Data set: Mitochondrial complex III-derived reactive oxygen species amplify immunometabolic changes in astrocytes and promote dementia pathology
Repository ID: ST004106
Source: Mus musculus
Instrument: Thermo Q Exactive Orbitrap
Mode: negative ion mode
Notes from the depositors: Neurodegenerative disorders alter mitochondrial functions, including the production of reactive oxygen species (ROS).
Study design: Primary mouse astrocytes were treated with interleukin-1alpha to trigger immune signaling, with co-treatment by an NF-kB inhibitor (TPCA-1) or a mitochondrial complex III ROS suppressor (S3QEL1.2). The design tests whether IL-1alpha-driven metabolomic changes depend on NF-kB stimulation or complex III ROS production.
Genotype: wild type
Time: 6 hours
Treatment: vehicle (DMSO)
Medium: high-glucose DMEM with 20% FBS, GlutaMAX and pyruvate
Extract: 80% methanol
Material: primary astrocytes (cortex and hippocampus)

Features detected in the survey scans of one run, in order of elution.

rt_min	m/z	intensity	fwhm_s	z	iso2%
10.26	272.018	8.8e4	6	-	-
10.26	158.910	8.2e4	18	-	-
10.26	156.998	7.8e4	8	-	-
10.26	261.058	7.6e4	11	-	-
10.26	72.021	6.3e4	6	-	-
10.26	237.061	5.9e4	6	-	-
10.26	218.078	5.6e4	9	-	-
10.28	278.981	3.3e5	18	-	-
10.28	250.024	2.8e5	7	-	-
10.28	194.906	1.9e5	9	-	-
10.28	111.009	1.9e5	35	-	-
10.28	159.066	1.7e5	11	-	-
10.28	301.058	1.6e5	5	-	-
10.28	299.022	1.6e5	5	-	-
10.28	391.064	1.2e5	8	-	-
10.28	109.012	1.2e5	5	-	-
10.28	281.977	1.1e5	5	-	-
10.28	358.059	1.0e5	5	-	-
10.28	191.056	1.0e5	9	-	-
10.28	394.071	9.7e4	7	-	-
10.28	163.025	6.9e4	9	-	-
10.28	153.017	6.5e4	13	-	-
10.28	164.035	6.2e4	11	-	-
10.28	171.139	5.7e4	12	-	-
10.28	445.082	5.7e4	8	-	-
10.28	135.971	5.3e4	19	-	-
10.30	140.035	1.3e5	15	-	-
10.30	156.030	1.2e5	11	-	-
10.30	99.006	1.1e5	8	-	-
10.30	324.082	9.2e4	21	-	-
10.30	236.992	9.1e4	8	-	-
10.30	314.017	8.0e4	5	-	-
10.30	139.017	7.0e4	17	-	-
10.30	101.061	6.7e4	7	-	-
10.30	374.093	6.3e4	9	-	-
10.30	227.015	6.0e4	9	-	-
10.30	165.055	5.3e4	8	-	-
10.30	177.078	5.0e4	9	-	-
10.30	554.157	4.5e4	7	-	-
10.32	165.971	4.0e5	5	-	-
10.32	436.112	3.2e5	7	-	-
10.32	79.957	2.0e5	7	-	-
10.32	94.980	1.1e5	15	-	-
10.32	86.025	1.0e5	27	-	-
10.32	139.014	9.8e4	8	-	-
10.32	212.021	9.6e4	7	-	-
10.32	568.154	8.3e4	5	-	-
10.32	138.031	8.0e4	24	-	-
10.32	203.030	7.8e4	9	-	-
10.32	123.902	7.6e4	7	-	-
10.32	217.003	6.5e4	14	-	-
10.32	157.025	3.9e4	5	-	-
10.32	129.092	3.5e4	12	-	-
10.34	156.912	1.8e5	11	-	-
10.34	503.165	1.7e5	5	-	-
10.34	116.972	1.1e5	11	-	-
10.34	140.071	1.0e5	7	-	-
10.34	157.014	7.7e4	11	-	-
10.34	127.040	5.2e4	12	-	-
10.34	139.051	5.0e4	25	-	-
10.36	414.128	4.4e5	5	-	-
10.36	165.019	4.4e5	5	-	-
10.36	279.076	3.5e5	6	-	-
10.36	405.118	3.5e5	4	-	-
10.36	293.010	3.3e5	5	-	-
10.36	190.039	3.1e5	6	-	-
10.36	290.973	2.6e5	5	-	-
10.36	286.977	2.4e5	8	-	-
10.36	306.968	2.1e5	5	-	-
10.36	316.097	2.1e5	5	-	-
10.36	217.015	2.0e5	8	-	-
10.36	192.051	1.9e5	5	-	-
10.36	466.123	1.9e5	9	-	-
10.36	349.072	1.7e5	8	-	-
10.36	312.028	1.6e5	7	-	-
10.36	479.116	1.5e5	5	-	-
10.36	292.970	1.5e5	5	-	-
10.36	328.962	1.4e5	5	-	-
10.36	217.114	1.4e5	5	-	-
10.36	282.108	1.3e5	4	-	-
10.36	295.007	1.2e5	6	-	-
10.36	365.134	1.1e5	12	-	-
10.36	170.833	7.6e4	6	-	-
10.38	378.098	3.8e5	15	-	-
10.38	364.118	3.7e5	11	-	-
10.38	282.033	3.5e5	5	-	-
10.38	361.006	3.4e5	6	-	-
10.38	241.029	3.3e5	6	-	-
10.38	123.999	2.8e5	16	-	-
10.38	212.928	2.7e5	5	-	-
10.38	205.053	2.3e5	5	-	-
10.38	379.100	1.9e5	8	-	-
10.38	316.080	1.9e5	14	-	-
10.38	227.103	1.9e5	7	-	-
10.38	211.931	1.8e5	5	-	-
10.38	288.909	1.7e5	5	-	-
10.38	154.027	1.6e5	11	-	-
10.38	418.000	1.6e5	8	-	-
10.38	197.940	9.6e4	16	-	-
10.42	356.982	1.9e5	8	-	-
